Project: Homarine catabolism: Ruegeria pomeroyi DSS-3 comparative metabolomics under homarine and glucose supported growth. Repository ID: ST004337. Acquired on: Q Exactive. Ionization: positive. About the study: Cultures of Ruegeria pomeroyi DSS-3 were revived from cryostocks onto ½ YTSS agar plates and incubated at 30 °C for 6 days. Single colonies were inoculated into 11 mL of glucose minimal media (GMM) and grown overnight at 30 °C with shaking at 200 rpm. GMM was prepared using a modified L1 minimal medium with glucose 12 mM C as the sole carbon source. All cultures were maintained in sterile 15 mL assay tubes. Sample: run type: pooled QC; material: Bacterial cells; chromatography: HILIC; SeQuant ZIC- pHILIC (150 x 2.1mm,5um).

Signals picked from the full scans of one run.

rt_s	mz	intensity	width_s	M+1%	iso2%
322	120.0810	1.2e6	32	9	-
330	174.1366	3.8e5	34	-	-
332	128.1311	2.1e5	25	-	-
344	143.0834	1.0e6	8	-	-
345	97.0845	4.4e5	9	-	-
346	276.1959	8.5e5	393	-	-
349	97.0844	5.9e5	5	-	-
350	147.0917	2.1e5	320	-	-
352	123.1000	3.0e5	137	-	-
352	178.1227	2.5e5	296	-	-
355	97.0844	8.0e5	6	-	-
359	139.0586	2.2e5	28	-	-
359	161.1074	2.0e5	322	-	-
361	142.0777	4.3e6	32	16	2
361	97.0845	9.7e5	10	-	-
361	164.1435	1.9e5	471	-	-
362	136.1122	5.1e5	472	-	-
363	141.0738	1.2e8	27	-	-
363	142.0800	3.5e7	27	8	1
363	199.1270	3.6e6	23	-	-
363	122.0966	3.2e6	481	-	-
363	138.0551	3.1e6	26	-	-
363	200.1337	9.6e5	22	-	-
363	140.0677	4.7e5	26	-	-
363	98.0907	3.8e5	21	-	-
363	95.0245	1.9e5	233	-	-
364	62.0608	2.1e5	48	-	-
365	261.1210	2.3e5	145	-	-
377	98.0718	4.7e5	4	-	-
377	101.0714	2.5e5	4	-	-
377	112.0873	2.0e5	4	-	-
377	122.0715	1.8e5	4	-	-
380	61.0404	3.8e5	21	-	-
392	161.0922	2.6e5	47	-	-
395	98.0717	3.3e6	4	-	-
395	112.0872	2.6e6	4	-	-
395	97.0765	2.5e6	4	-	-
395	101.0714	2.0e6	3	-	-
395	122.0715	1.9e6	4	-	-
395	110.0716	1.5e6	4	-	-
395	73.0767	1.4e6	3	-	-
395	137.0822	1.4e6	4	-	-
395	124.0871	1.4e6	4	-	-
395	140.0818	1.3e6	4	-	-
395	136.0870	1.2e6	4	-	-
395	151.0978	9.1e5	4	-	-
395	123.0667	8.5e5	4	-	-
395	154.0975	7.2e5	4	-	-
395	163.0978	6.8e5	4	-	-
395	125.0823	6.4e5	4	-	-
395	95.0609	5.8e5	4	-	-
395	164.0931	5.6e5	5	-	-
395	126.0663	5.3e5	4	-	-
395	125.0711	4.9e5	4	-	-
395	111.0920	4.9e5	4	-	-
395	85.0766	4.5e5	4	-	-
395	152.0819	4.5e5	4	-	-
395	150.1026	4.2e5	4	-	-
395	99.0670	4.0e5	4	-	-
395	139.0978	3.9e5	5	-	-
395	166.0975	3.5e5	5	-	-
395	138.0662	3.5e5	4	-	-
395	108.0560	3.4e5	4	-	-
395	109.0764	3.4e5	4	-	-
395	148.0869	3.3e5	6	-	-
395	113.0712	3.2e5	4	-	-
395	176.0930	3.2e5	4	-	-
395	170.0925	3.0e5	5	-	-
395	127.0867	2.9e5	4	-	-
395	202.1087	2.8e5	7	-	-
395	99.0558	2.8e5	4	-	-
395	115.0869	2.8e5	4	-	-
395	126.1027	2.7e5	4	-	-
395	156.0768	2.7e5	4	-	-
395	168.1132	2.6e5	4	-	-
395	117.0661	2.4e5	4	-	-
395	139.0866	2.3e5	5	-	-
395	128.0820	2.3e5	4	-	-
395	114.0665	2.3e5	4	-	-
395	153.0771	2.3e5	4	-	-
395	87.0923	2.3e5	4	-	-
395	102.0666	2.2e5	4	-	-
395	134.0713	2.2e5	5	-	-
395	111.0556	2.1e5	4	-	-
395	232.1194	2.1e5	4	-	-
395	84.0562	2.1e5	4	-	-
395	100.0510	2.1e5	4	-	-
395	103.0870	2.0e5	4	-	-
395	89.0715	1.9e5	4	-	-
402	101.0714	7.9e6	4	-	-
402	98.0717	7.4e6	4	-	-
402	73.0767	5.3e6	4	-	-
402	112.0872	3.7e6	4	-	-
402	141.0738	3.6e6	4	6	4
402	97.0765	2.7e6	4	-	-
402	87.0923	1.9e6	4	-	-
402	140.0818	1.2e6	4	-	-
402	102.0666	1.2e6	4	-	-
402	142.0801	1.2e6	4	12	-
402	85.0766	1.1e6	4	-	-
